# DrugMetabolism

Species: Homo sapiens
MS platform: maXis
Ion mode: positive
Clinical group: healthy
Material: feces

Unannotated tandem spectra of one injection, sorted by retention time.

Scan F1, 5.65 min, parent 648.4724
      m/z INTENSITY
  108.082       124
  115.073       111
  117.089       211
  137.103       167
  157.121        97
  175.132       115
  176.136       105
  233.175       164
  337.105      1000
  338.108       147

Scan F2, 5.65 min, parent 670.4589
      m/z INTENSITY
  197.016        45
  244.167        44
  273.190        77
  355.076        53
  667.457       542
  667.790       251
  668.123       474
  668.459       153
  668.799        85
  670.454      1000

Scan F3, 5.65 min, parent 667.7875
      m/z INTENSITY
  215.143       128
  244.166       146
  247.828       115
  337.111       140
  338.112       115
  643.599       156
  664.442       131
  665.457       237
  665.505       171
  667.790      1000

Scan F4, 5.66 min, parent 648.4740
      m/z INTENSITY
  108.082       228
  115.072       103
  117.088       226
  137.104       176
  157.124       128
  166.125       113
  175.132       392
  233.174       167
  337.105      1000
  338.111       122

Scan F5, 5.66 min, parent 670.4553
      m/z INTENSITY
  307.105        39
  333.171        42
  337.103        52
  485.337        42
  667.454       360
  667.788       408
  668.128       285
  668.459       216
  668.787       159
  670.459      1000

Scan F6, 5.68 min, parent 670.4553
      m/z INTENSITY
  175.129        58
  214.145        66
  244.176        62
  667.453       461
  667.539        78
  667.790       594
  668.121       322
  668.452       397
  668.792       123
  670.458      1000

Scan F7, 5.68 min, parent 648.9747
      m/z INTENSITY
   99.077        61
  108.081       206
  115.071       112
  117.089       188
  137.105       188
  175.132       322
  195.145        72
  233.175       169
  337.105      1000
  338.108       143

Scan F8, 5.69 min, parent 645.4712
      m/z INTENSITY
  108.083      1000
  115.071       573
  117.088       805
  137.107       454
  175.130       826
  234.176       262
  291.217       198
  337.107       259
  643.469       210
  643.582       213

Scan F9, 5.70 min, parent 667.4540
      m/z INTENSITY
  175.139        78
  189.054        92
  273.183       178
  329.695        85
  337.108       123
  391.310       156
  595.306        97
  643.580       100
  665.446       118
  667.453      1000

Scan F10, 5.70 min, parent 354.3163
      m/z INTENSITY
  129.067       146
  130.073       169
  147.083       120
  313.293       305
  314.297       221
  331.260       133
  331.303      1000
  332.304       266
  333.345        88
  354.318       484

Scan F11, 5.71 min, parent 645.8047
      m/z INTENSITY
  108.082       574
  115.073       233
  117.088      1000
  137.105       180
  175.130       585
  233.173       193
  291.211       199
  337.103       477
  349.265       246
  425.316       172

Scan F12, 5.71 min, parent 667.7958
      m/z INTENSITY
  108.086       122
  204.149       104
  232.108        96
  234.179        91
  325.222       102
  337.091       117
  425.300        91
  643.584       182
  665.810       125
  667.787      1000

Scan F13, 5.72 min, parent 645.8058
      m/z INTENSITY
  108.083       492
  115.073       300
  117.088      1000
  137.105       674
  166.125       713
  175.133       615
  204.153       370
  233.174       831
  337.101       672
  643.590       482

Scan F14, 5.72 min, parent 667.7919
      m/z INTENSITY
  156.094        84
  175.132        89
  203.093        80
  285.857        82
  337.098       124
  355.078        91
  581.182        80
  643.589        95
  665.477        80
  667.791      1000

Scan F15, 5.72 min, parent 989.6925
      m/z INTENSITY
   99.079        62
  213.177       100
  302.223        82
  334.151        60
  337.107        84
  558.351        62
  679.487        66
  969.547        91
  987.201       126
  989.686      1000

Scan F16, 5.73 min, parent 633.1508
      m/z INTENSITY
  223.061        33
  233.170        32
  299.055        29
  356.079        25
  357.068        42
  371.104        39
  372.102        50
  373.099       103
  447.126        26
  633.150      1000

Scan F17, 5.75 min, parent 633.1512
      m/z INTENSITY
  117.089        41
  223.059        48
  225.060        29
  299.073        29
  356.065        40
  357.071        46
  371.100        46
  373.101       106
  446.120        37
  633.149      1000

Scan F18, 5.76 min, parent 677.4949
      m/z INTENSITY
  117.089       271
  118.091       118
  137.104       140
  166.127       162
  175.133       282
  233.170       212
  337.103       519
  338.109       153
  365.136      1000
  366.151       232

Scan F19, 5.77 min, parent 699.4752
      m/z INTENSITY
  101.094        90
  133.087        80
  235.159        70
  300.812        87
  337.104        90
  403.214        80
  579.010        72
  696.584        75
  697.484        97
  699.471      1000

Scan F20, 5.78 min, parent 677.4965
      m/z INTENSITY
  108.084       332
  117.088       297
  166.125       255
  175.130       180
  204.153       266
  233.174       428
  291.215       116
  337.106       596
  338.107       180
  365.137      1000

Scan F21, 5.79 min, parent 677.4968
      m/z INTENSITY
  101.092       141
  108.084       277
  117.086       346
  137.105       190
  157.119       126
  175.129       415
  233.173       338
  337.108       493
  365.136      1000
  366.134       123

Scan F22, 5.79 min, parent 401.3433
      m/z INTENSITY
  151.146        88
  257.189        58
  278.957        55
  358.994        50
  365.328        53
  378.011        73
  383.335       138
  384.325       100
  399.313       129
  401.345      1000

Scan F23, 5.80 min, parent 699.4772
      m/z INTENSITY
  167.048        38
  186.126        30
  212.974        33
  262.838        31
  337.102        50
  413.911        42
  419.832        31
  679.459        52
  697.491        39
  699.474      1000

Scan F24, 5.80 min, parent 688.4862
      m/z INTENSITY
   99.077       550
  117.088       917
  157.102       515
  186.123      1000
  215.143       862
  233.173       402
  244.169       576
  273.188       415
  524.910       405
  685.446       550

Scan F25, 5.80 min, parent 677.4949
      m/z INTENSITY
  108.083       272
  117.088       250
  166.129       208
  175.129       456
  204.154       234
  233.175       274
  262.192       208
  337.106       514
  365.140      1000
  366.131       220

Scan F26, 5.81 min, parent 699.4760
      m/z INTENSITY
  159.120        36
  287.866        38
  337.107        86
  338.110        34
  360.740        73
  563.375        37
  574.673        37
  628.530        41
  631.197        41
  699.472      1000

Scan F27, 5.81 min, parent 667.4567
      m/z INTENSITY
  121.011       169
  137.104       179
  166.129       159
  250.167       132
  267.184       127
  338.108       136
  356.696       114
  391.312        97
  439.211       102
  667.454      1000

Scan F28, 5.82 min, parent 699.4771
      m/z INTENSITY
  115.071        40
  143.086        46
  167.075        40
  223.068        40
  248.150        60
  331.223        48
  366.296        42
  464.362        46
  630.315        42
  699.479      1000

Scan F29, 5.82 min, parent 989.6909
      m/z INTENSITY
   99.076        42
  176.137        38
  252.158        45
  321.237        37
  662.544        42
  795.541        59
  879.682        48
  987.187        58
  987.713       130
  989.681      1000

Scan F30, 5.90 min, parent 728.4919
      m/z INTENSITY
  244.166        53
  337.103       524
  338.108        59
  339.031        56
  360.804        50
  609.477        49
  685.433        62
  725.565        73
  726.020       131
  728.497      1000

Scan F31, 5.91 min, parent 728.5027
      m/z INTENSITY
  157.096        25
  215.173        33
  337.108       157
  338.110        35
  389.247        34
  685.444        41
  691.765        31
  724.970        47
  726.019        66
  728.498      1000

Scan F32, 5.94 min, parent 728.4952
      m/z INTENSITY
  137.103        28
  215.143        46
  244.162        24
  337.103        29
  389.252        23
  416.360        24
  601.456        24
  630.443        24
  711.305        25
  728.496      1000

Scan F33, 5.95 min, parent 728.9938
      m/z INTENSITY
  261.225        44
  302.702        43
  339.272        38
  360.254        38
  447.296        36
  615.100        41
  638.473        36
  686.437        44
  726.523        94
  728.998      1000

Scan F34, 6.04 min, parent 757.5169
      m/z INTENSITY
  173.076        37
  186.119        74
  196.132        45
  215.146        73
  244.166        41
  505.333        66
  618.362        39
  749.860        43
  755.511        45
  757.519      1000

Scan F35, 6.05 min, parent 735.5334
      m/z INTENSITY
   99.077       304
  108.084       263
  117.089       555
  137.104       709
  166.124       322
  175.131       881
  204.154       609
  233.174      1000
  262.194       208
  291.216       397

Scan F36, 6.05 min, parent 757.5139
      m/z INTENSITY
  244.173        40
  317.042        29
  337.115        30
  338.110        38
  396.725        30
  446.234        62
  447.298        30
  754.581        36
  755.050        97
  757.514      1000

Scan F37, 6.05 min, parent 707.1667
      m/z INTENSITY
  223.067        53
  224.067        52
  356.072       135
  357.064        68
  360.027        66
  365.136       154
  371.100        83
  373.101       119
  447.124        70
  707.173      1000

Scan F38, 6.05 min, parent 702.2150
      m/z INTENSITY
  223.063       177
  281.052       280
  297.080       215
  355.068       740
  356.067       260
  359.030       186
  371.102      1000
  372.101       413
  429.085       453
  445.121       484

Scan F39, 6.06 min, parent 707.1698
      m/z INTENSITY
  223.062        69
  225.058        62
  355.066        56
  357.067        45
  365.135        81
  372.109        56
  373.099       115
  431.077        56
  447.125        75
  707.171      1000

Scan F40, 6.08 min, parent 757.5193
      m/z INTENSITY
  101.093        34
  244.168        21
  337.101       112
  338.110        46
  443.240        22
  448.029        31
  591.464        23
  663.029        26
  755.018        33
  757.519      1000

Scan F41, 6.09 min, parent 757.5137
      m/z INTENSITY
  117.089        39
  124.078        37
  274.997        44
  337.105       139
  338.127        37
  368.234        39
  755.087        59
  755.501        66
  755.554        88
  757.517      1000

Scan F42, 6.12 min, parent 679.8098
      m/z INTENSITY
  117.090       152
  286.857       140
  337.103       524
  338.108       145
  365.137      1000
  366.134       268
  408.267       169
  438.292       167
  467.298       215
  496.328       205

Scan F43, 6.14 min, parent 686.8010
      m/z INTENSITY
   99.085       149
  115.062       170
  247.158       134
  293.056       134
  297.838       191
  305.882       170
  604.455       206
  624.038       139
  684.527       196
  686.802      1000

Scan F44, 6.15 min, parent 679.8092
      m/z INTENSITY
  337.104       450
  338.109       100
  365.136      1000
  366.135       151
  389.253        94
  467.307        94
  496.334       153
  676.791       103
  677.118       125
  677.477       103

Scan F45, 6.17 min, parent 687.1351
      m/z INTENSITY
  174.070        81
  175.137        81
  286.877        94
  363.922        91
  400.784       116
  429.099        81
  487.264        99
  496.850        84
  649.679       121
  687.133      1000

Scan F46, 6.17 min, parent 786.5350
      m/z INTENSITY
  117.087        62
  184.985        47
  288.235        57
  298.913        47
  367.282        46
  539.785        47
  747.957        55
  777.689        55
  784.065        46
  786.535      1000

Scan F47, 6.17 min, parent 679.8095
      m/z INTENSITY
  117.086       130
  186.122       197
  244.164       133
  249.163       130
  337.103       620
  338.103       158
  365.136      1000
  366.137       368
  438.293       149
  496.331       206

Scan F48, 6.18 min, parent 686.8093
      m/z INTENSITY
   87.081       107
  117.090       110
  131.104       122
  193.780       107
  371.928       107
  642.905       119
  681.345       116
  682.161       119
  685.281       134
  686.801      1000

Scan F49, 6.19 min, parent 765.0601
      m/z INTENSITY
   99.078       385
  108.082       655
  115.072       406
  117.086       503
  137.104       493
  166.127       385
  175.132       868
  233.174      1000
  291.217       328
  541.384       291

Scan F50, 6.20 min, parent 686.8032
      m/z INTENSITY
   99.077       155
  108.082        89
  117.084       219
  166.126       172
  175.127        89
  273.186       108
  337.109       114
  427.297        89
  467.310       111
  686.797      1000

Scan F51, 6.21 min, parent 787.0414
      m/z INTENSITY
  167.124        23
  505.346        25
  563.371        30
  783.532        43
  783.871        45
  784.025        27
  784.074        80
  785.070        45
  785.534        98
  787.041      1000

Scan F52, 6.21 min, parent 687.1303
      m/z INTENSITY
   99.082        56
  117.088       102
  213.121        42
  293.190        58
  337.100        88
  380.244        51
  467.316        44
  483.346        48
  685.437        73
  687.137      1000

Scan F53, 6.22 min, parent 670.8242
      m/z INTENSITY
   99.077       514
  108.082       555
  117.088       567
  166.126       766
  175.132       807
  186.124       617
  195.802       477
  215.148      1000
  224.167       492
  505.340       526

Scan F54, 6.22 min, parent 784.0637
      m/z INTENSITY
  137.103       658
  186.121       947
  331.224       790
  390.252       737
  430.103       710
  519.117       737
  551.569       737
  751.282       737
  752.697      1000
  782.181       658

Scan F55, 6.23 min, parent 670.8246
      m/z INTENSITY
   99.079       503
  108.082      1000
  117.090       638
  137.102       664
  166.126       647
  175.130       688
  195.146       499
  215.150       489
  233.175       611
  505.335       348

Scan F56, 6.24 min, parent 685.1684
      m/z INTENSITY
  115.072       554
  117.088      1000
  175.128       689
  194.105       473
  203.093       473
  213.132       459
  267.853       500
  291.173       446
  309.117       487
  423.375       459

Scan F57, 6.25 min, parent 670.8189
      m/z INTENSITY
   81.027       366
  108.082      1000
  117.088       757
  137.104       538
  166.126       555
  175.130       776
  195.148       708
  233.174       875
  447.294       544
  505.334       481

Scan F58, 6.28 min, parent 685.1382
      m/z INTENSITY
   87.038       424
   99.077       632
  117.087       783
  157.123       453
  166.135       396
  175.130       566
  195.145       603
  233.172       679
  313.198       481
  337.110      1000

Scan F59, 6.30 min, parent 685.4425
      m/z INTENSITY
  108.083       145
  115.071       249
  117.088       465
  137.106       274
  175.089       169
  194.109       194
  267.173       182
  337.106       188
  389.255       197
  685.442      1000

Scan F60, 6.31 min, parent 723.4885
      m/z INTENSITY
  495.261       198
  496.270       123
  551.336       266
  607.389       309
  608.397       155
  663.456      1000
  664.462       426
  665.460       196
  685.438       519
  686.422       115
